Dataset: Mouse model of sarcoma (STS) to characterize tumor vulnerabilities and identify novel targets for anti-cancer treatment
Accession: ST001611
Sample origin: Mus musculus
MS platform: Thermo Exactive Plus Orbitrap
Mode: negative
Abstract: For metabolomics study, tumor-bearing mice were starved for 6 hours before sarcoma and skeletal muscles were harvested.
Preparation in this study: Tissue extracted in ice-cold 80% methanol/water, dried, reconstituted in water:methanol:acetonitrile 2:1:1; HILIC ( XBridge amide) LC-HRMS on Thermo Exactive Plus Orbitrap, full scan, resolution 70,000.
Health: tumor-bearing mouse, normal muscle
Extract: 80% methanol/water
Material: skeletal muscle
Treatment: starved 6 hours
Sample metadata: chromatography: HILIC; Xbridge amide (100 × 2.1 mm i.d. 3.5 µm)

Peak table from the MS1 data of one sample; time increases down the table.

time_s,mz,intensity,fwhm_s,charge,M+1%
534,463.979,7.5e4,9,-,-
534,214.936,7.4e4,5,-,-
534,314.906,6.7e4,6,-,-
534,466.813,6.2e4,5,-,-
534,354.968,5.9e4,8,-,-
534,357.000,5.6e4,8,-,-
534,228.039,5.3e4,11,-,-
534,216.994,5.0e4,5,-,-
534,196.945,4.5e4,11,-,-
534,592.811,4.4e4,5,-,-
534,298.899,4.2e4,7,-,-
534,390.912,3.8e4,8,-,-
534,547.827,3.3e4,7,-,-
534,143.021,2.8e4,25,-,-
536,670.839,1.8e5,9,-,-
536,160.968,1.4e5,22,-,-
536,156.978,1.4e5,17,-,-
536,628.772,1.3e5,5,-,-
536,292.924,1.2e5,24,-,-
536,390.900,1.1e5,20,-,-
536,590.814,1.0e5,6,-,-
536,492.837,9.6e4,5,-,-
536,137.996,9.1e4,8,-,-
536,387.973,8.0e4,6,-,-
536,564.791,7.9e4,5,-,-
536,395.882,6.5e4,5,-,-
536,221.984,3.2e4,6,-,-
537,646.803,2.4e5,21,-,-
537,672.797,1.4e5,19,-,-
537,768.819,1.3e5,17,-,-
537,574.820,1.3e5,21,-,-
537,924.703,1.1e5,17,-,-
537,453.906,8.4e4,17,-,-
537,588.892,7.6e4,7,-,-
537,841.764,7.2e4,15,-,-
537,566.850,6.9e4,7,-,-
537,672.838,6.8e4,19,-,-
537,648.800,6.7e4,5,-,-
537,760.749,6.2e4,6,-,-
537,826.779,4.9e4,9,-,-
537,242.950,4.8e4,19,-,-
537,494.871,4.7e4,8,-,-
537,398.893,3.9e4,6,-,-
538,526.833,3.4e5,17,-,-
538,510.884,3.2e5,19,-,-
538,411.913,1.9e5,20,-,-
538,756.771,1.4e5,15,-,-
538,492.873,1.4e5,20,-,-
538,528.831,1.4e5,17,-,-
538,157.003,1.3e5,13,-,-
538,156.976,1.3e5,10,-,-
538,156.969,1.3e5,15,-,-
538,551.881,1.0e5,17,-,-
538,435.952,9.5e4,15,-,-
538,804.818,9.2e4,10,-,-
538,688.315,9.2e4,9,-,-
538,900.797,8.6e4,12,-,-
538,772.774,8.4e4,15,-,-
538,666.807,8.4e4,15,-,-
538,765.787,7.9e4,7,-,-
538,254.980,7.6e4,13,-,-
538,314.931,7.4e4,19,-,-
538,633.866,6.4e4,12,-,-
538,264.961,5.1e4,7,-,-
538,398.978,4.6e4,9,-,-
538,366.961,4.5e4,10,-,-
539,834.779,2.5e5,10,1,79
539,156.980,2.1e5,16,-,-
539,436.946,1.8e5,15,-,-
539,912.790,1.6e5,9,-,-
539,157.055,1.4e5,7,-,-
539,786.292,1.2e5,12,1,73
539,144.973,1.1e5,21,-,-
539,352.916,1.0e5,13,-,-
539,953.228,9.4e4,13,2,174
539,724.788,8.3e4,14,-,-
539,863.762,7.9e4,9,-,-
539,674.798,7.6e4,19,-,-
539,450.880,7.5e4,10,-,-
539,968.729,6.3e4,12,-,-
539,923.704,5.9e4,16,-,-
539,780.825,5.7e4,13,-,-
539,903.240,5.6e4,8,-,-
539,902.796,5.4e4,6,-,-
539,651.857,4.9e4,15,-,-
539,202.939,4.3e4,12,-,-
539,352.987,3.2e4,7,-,-
539,802.785,3.1e4,9,-,-
540,240.952,2.7e5,16,-,-
540,624.813,2.3e5,17,-,-
540,730.841,1.9e5,10,-,-
540,737.303,1.3e5,12,1,51
540,990.801,1.3e5,6,-,-
540,412.958,1.0e5,21,-,-
540,732.840,1.0e5,13,-,-
540,892.824,9.6e4,8,-,-
540,964.775,9.3e4,14,-,-
540,835.279,9.3e4,12,-,-
540,862.804,9.1e4,6,-,-
540,866.796,8.6e4,14,-,-
540,626.811,8.1e4,17,-,-
540,834.282,7.9e4,10,-,-
540,112.732,7.8e4,12,-,-
540,806.260,7.6e4,12,-,-
540,763.788,7.3e4,12,-,-
540,883.273,7.2e4,7,-,-
540,716.796,6.9e4,12,-,-
540,845.762,5.3e4,15,-,-
540,592.935,5.1e4,12,-,-
540,891.823,4.8e4,5,-,-
540,137.227,4.1e4,8,-,-
540,610.861,3.1e4,15,-,-
540,897.727,2.8e4,13,-,-
540,943.740,2.6e4,13,-,-
540,864.304,2.6e4,6,-,-
540,729.794,2.4e4,9,-,-
541,788.793,3.3e5,13,1,17
541,840.761,3.2e5,17,-,-
541,885.773,3.1e5,13,-,-
541,983.750,3.1e5,10,-,-
541,689.818,2.9e5,13,-,-
541,608.861,2.7e5,14,-,-
541,704.842,2.6e5,12,1,11
541,854.748,2.6e5,13,1,62
541,944.812,2.5e5,8,1,21
541,932.757,2.4e5,8,1,73
541,412.907,2.4e5,19,-,-
541,903.736,2.3e5,13,1,81
541,592.831,2.3e5,17,-,-
541,728.882,2.1e5,12,-,-
541,805.759,2.0e5,14,-,-
541,952.726,2.0e5,12,1,84
541,853.750,1.9e5,13,-,-
541,902.737,1.7e5,12,-,-
541,961.781,1.6e5,8,2,66
541,913.789,1.6e5,8,1,14
541,931.758,1.5e5,10,-,-
541,632.903,1.4e5,10,-,-
541,634.862,1.4e5,12,-,-
541,884.271,1.3e5,9,1,59
541,863.803,1.3e5,7,1,50
541,828.819,1.2e5,12,-,-
541,804.760,1.2e5,14,-,-
541,584.867,1.2e5,17,-,-
541,960.781,1.2e5,8,-,-
541,933.258,1.1e5,8,2,163
541,826.860,1.1e5,10,-,-
541,764.787,1.0e5,14,-,-
541,985.744,1.0e5,9,1,76
541,904.238,1.0e5,10,1,58
541,870.751,9.3e4,13,-,-
541,856.248,7.8e4,6,2,110
541,830.817,7.7e4,12,-,-
541,982.248,7.4e4,9,1,97
541,730.880,7.2e4,13,-,-
541,770.817,6.9e4,15,-,-
541,682.847,6.8e4,14,-,-
541,828.857,6.7e4,10,-,-
541,961.282,6.6e4,5,-,-
541,926.796,6.4e4,7,-,-
541,496.955,6.1e4,7,-,-
541,108.975,5.9e4,7,-,-
541,924.837,5.2e4,7,-,-
541,104.537,5.1e4,7,-,-
541,637.824,5.1e4,9,-,-
541,949.745,4.7e4,8,-,-
541,813.813,4.1e4,6,-,-
542,354.925,2.7e5,21,-,-
542,833.780,2.0e5,12,-,-
542,802.819,1.5e5,13,-,-
542,785.294,1.4e5,9,-,-
542,494.957,1.3e5,19,-,-
542,922.704,1.3e5,19,-,-
542,911.791,1.2e5,9,-,-
542,770.778,1.2e5,15,-,-
542,722.790,1.0e5,17,-,-
542,755.772,9.1e4,15,-,-
542,858.726,7.7e4,15,-,-
542,814.773,7.6e4,14,-,-
542,258.964,7.5e4,17,-,-
542,608.912,7.3e4,15,-,-
542,813.775,7.0e4,13,-,-
542,966.732,6.8e4,13,-,-
542,743.784,6.7e4,17,-,-
542,912.294,6.5e4,9,1,88
542,814.811,6.1e4,9,-,-
542,860.725,4.8e4,13,-,-
542,928.795,4.3e4,7,-,-
542,934.097,2.6e4,12,-,-
544,938.735,1.5e5,15,1,33
544,157.057,1.3e5,12,-,-
544,868.755,9.2e4,14,-,-
544,652.854,6.8e4,8,-,-
544,757.272,5.2e4,13,2,145
544,554.876,5.0e4,15,-,-
544,638.821,5.0e4,12,-,-
544,728.799,4.0e4,19,-,-
545,552.876,2.7e5,19,-,-
545,650.854,2.4e5,17,-,-
545,951.729,1.4e5,10,-,-
545,806.756,1.3e5,15,1,44
545,687.317,1.2e5,10,-,-
545,736.304,1.1e5,13,-,-
545,854.252,8.5e4,12,-,-
545,665.807,7.0e4,8,-,-
545,586.865,6.7e4,10,-,-
545,356.923,6.7e4,10,-,-
545,631.908,5.9e4,10,-,-
545,973.692,4.6e4,13,-,-
545,609.867,4.5e4,6,-,-
545,254.950,3.3e4,12,-,-
546,715.797,9.6e4,15,-,-
546,510.934,9.6e4,19,-,-
546,746.779,8.0e4,16,-,-
546,714.798,7.9e4,15,-,-
546,706.783,7.8e4,15,-,-
546,820.767,7.4e4,15,-,-
546,942.735,4.7e4,13,-,-
546,702.846,4.1e4,15,-,-
546,495.959,3.8e4,10,-,-
546,429.860,3.8e4,19,-,-
546,762.747,3.3e4,8,-,-
547,311.938,3.0e5,21,-,-
547,744.782,2.3e5,19,-,-
547,394.896,1.9e5,21,-,-
547,454.900,1.7e5,19,-,-
547,564.852,1.6e5,20,-,-
547,430.855,1.6e5,20,-,-
547,396.980,1.5e5,21,1,17
547,667.806,5.8e4,14,-,-
547,156.951,4.1e4,10,-,-
547,647.805,3.9e4,16,-,-
547,408.940,3.9e4,8,-,-
547,758.764,3.6e4,6,-,-
547,157.020,3.5e4,17,-,-
547,310.953,3.0e4,9,-,-
548,256.947,1.6e5,22,-,-
548,314.980,1.4e5,25,-,-
548,116.978,1.1e5,20,-,-
548,494.854,1.0e5,21,-,-
548,707.781,8.3e4,17,1,72
548,553.881,4.1e4,16,-,-
548,264.961,3.7e4,14,-,-
548,664.767,3.3e4,6,-,-
548,294.921,3.1e4,11,-,-
548,585.870,3.0e4,8,-,-
549,824.727,1.6e5,19,1,35
549,332.878,1.5e5,24,-,-
549,788.764,1.2e5,7,-,-
549,396.876,1.2e5,13,-,-
549,296.919,1.1e5,12,-,-
549,396.894,6.5e4,21,-,-
549,658.793,6.1e4,9,-,-
549,298.899,5.3e4,10,-,-
549,576.818,5.2e4,20,-,-
549,216.994,4.8e4,8,-,-
549,357.000,4.3e4,12,-,-
549,478.840,3.5e4,9,-,-
549,140.012,3.3e4,12,-,-
549,103.040,3.0e4,8,-,-
549,256.237,2.9e4,10,-,-
549,132.946,2.5e4,15,-,-
549,784.715,2.2e4,5,-,-
551,299.003,1.9e5,24,1,18
551,726.750,1.9e5,9,1,28
551,628.772,1.6e5,10,-,-
551,590.814,1.4e5,8,-,-
551,486.889,1.2e5,21,-,-
551,492.837,1.2e5,10,-,-
551,690.788,7.5e4,6,-,-
551,463.978,6.5e4,11,-,-
551,592.812,6.2e4,8,-,-
551,662.768,5.8e4,8,-,-
551,550.819,5.6e4,8,-,-
551,494.835,4.0e4,5,-,-
551,390.911,3.6e4,8,-,-
551,468.811,3.3e4,5,-,-
551,684.740,3.2e4,7,-,-
551,634.840,2.7e4,5,-,-
551,304.229,2.5e4,8,-,-
551,782.717,2.4e4,5,-,-
551,161.045,2.3e4,7,-,-
552,388.912,2.5e5,13,-,-
552,432.816,2.3e5,7,-,-
552,530.792,1.5e5,8,-,-
552,378.865,1.3e5,10,-,-
552,394.860,1.2e5,7,-,-
552,289.995,1.2e5,8,-,-
552,476.842,9.2e4,10,-,-
552,434.814,8.9e4,7,-,-
552,370.947,8.3e4,7,-,-
552,426.868,8.2e4,10,-,-
552,630.770,7.9e4,11,-,-
552,524.844,7.7e4,14,-,-
552,466.813,6.5e4,11,-,-
552,532.790,6.4e4,7,-,-
552,466.874,6.4e4,14,-,-
552,368.836,6.1e4,8,-,-
552,468.924,5.2e4,10,-,-
552,380.863,4.4e4,12,-,-
552,396.858,4.2e4,7,-,-
552,452.842,3.6e4,7,-,-
552,338.989,3.5e4,12,-,-
552,198.924,3.3e4,6,-,-
552,488.887,2.9e4,12,-,-
552,298.881,2.9e4,6,-,-
552,485.949,2.8e4,13,-,-
552,203.030,2.7e4,10,-,-
552,193.957,2.4e4,6,-,-
552,316.864,2.0e4,6,-,-
553,334.839,3.0e5,6,-,-
553,196.926,2.0e5,10,-,-
553,225.099,1.6e5,10,-,-
553,328.891,1.3e5,8,-,-
553,280.888,1.2e5,8,-,-
553,116.960,1.1e5,10,-,-
553,296.883,1.0e5,7,-,-
553,290.935,8.0e4,11,-,-
553,192.018,7.9e4,10,-,-
553,336.837,7.8e4,6,-,-
553,214.937,7.7e4,7,-,-
553,292.828,6.7e4,5,-,-
553,354.969,5.8e4,13,-,-
553,288.869,5.5e4,6,-,-
553,390.805,4.7e4,6,-,-
553,272.969,4.6e4,8,-,-
553,336.854,4.2e4,7,-,-
553,256.992,3.8e4,6,-,-
553,133.014,3.8e4,15,-,-
553,452.947,3.4e4,6,-,-
553,114.926,3.3e4,5,-,-
553,246.063,2.5e4,6,-,-
553,129.092,2.5e4,5,-,-
554,238.859,1.1e5,5,-,-
554,160.949,1.1e5,11,-,-
554,230.914,9.4e4,8,-,-
554,150.947,3.9e4,5,-,-
554,154.916,3.8e4,5,-,-
554,194.956,3.6e4,5,-,-
554,145.062,3.3e4,12,-,-
554,354.915,3.2e4,10,-,-
554,191.020,3.0e4,7,-,-
555,220.887,2.7e5,5,-,-
555,572.861,2.5e5,14,-,-
555,432.873,2.1e5,4,-,-
555,378.905,2.0e5,5,-,-
555,416.842,1.2e5,4,-,-
555,530.849,1.2e5,4,-,-
555,476.882,1.1e5,4,-,-
555,296.959,1.1e5,6,-,-
555,412.883,9.7e4,4,-,-
555,574.859,8.8e4,12,-,-
555,532.846,6.9e4,4,-,-
555,590.889,3.9e4,11,-,-
555,322.956,3.8e4,5,-,-
555,510.862,3.0e4,13,-,-
555,202.988,2.3e4,5,-,-
557,540.912,3.4e5,5,-,-
557,314.906,2.1e5,5,-,-
557,556.888,1.8e5,5,-,-
557,204.913,1.8e5,4,-,-
557,638.892,1.6e5,5,-,-
557,180.952,9.4e4,7,-,-
557,248.940,8.2e4,5,-,-
557,572.919,7.7e4,7,-,-
557,276.950,6.3e4,5,-,-
558,482.928,2.7e5,4,-,-
558,400.925,2.6e5,6,-,-
558,564.932,2.5e5,5,-,-
558,622.919,2.0e5,6,-,-
558,556.945,1.6e5,14,-,-
558,704.923,1.5e5,11,-,-
558,306.982,1.3e5,7,-,-
558,662.910,1.2e5,6,-,-
558,460.964,9.9e4,5,-,-
558,444.934,9.8e4,5,-,-
558,484.923,9.2e4,6,-,-
558,346.974,9.0e4,11,-,-
558,330.943,8.7e4,4,-,-
558,142.996,8.3e4,19,-,-
559,688.948,3.4e5,8,1,17
559,388.985,2.8e5,9,-,-
559,540.969,2.8e5,5,-,-
559,646.937,2.3e5,6,-,-
559,470.987,2.2e5,9,-,-
559,380.935,2.0e5,11,-,-
559,728.941,1.9e5,6,1,41
559,552.990,1.7e5,8,-,-
559,868.932,1.4e5,8,-,-
559,712.910,1.3e5,5,-,-
559,786.928,1.2e5,9,-,-
559,958.923,1.1e5,6,-,-
559,462.938,1.1e5,12,-,-
559,223.030,8.7e4,12,-,-
559,744.914,8.4e4,5,-,-
559,810.945,8.4e4,8,-,-
559,794.914,7.9e4,6,-,-
559,412.946,7.6e4,14,-,-
559,876.918,7.1e4,8,-,-
559,542.967,7.0e4,8,-,-
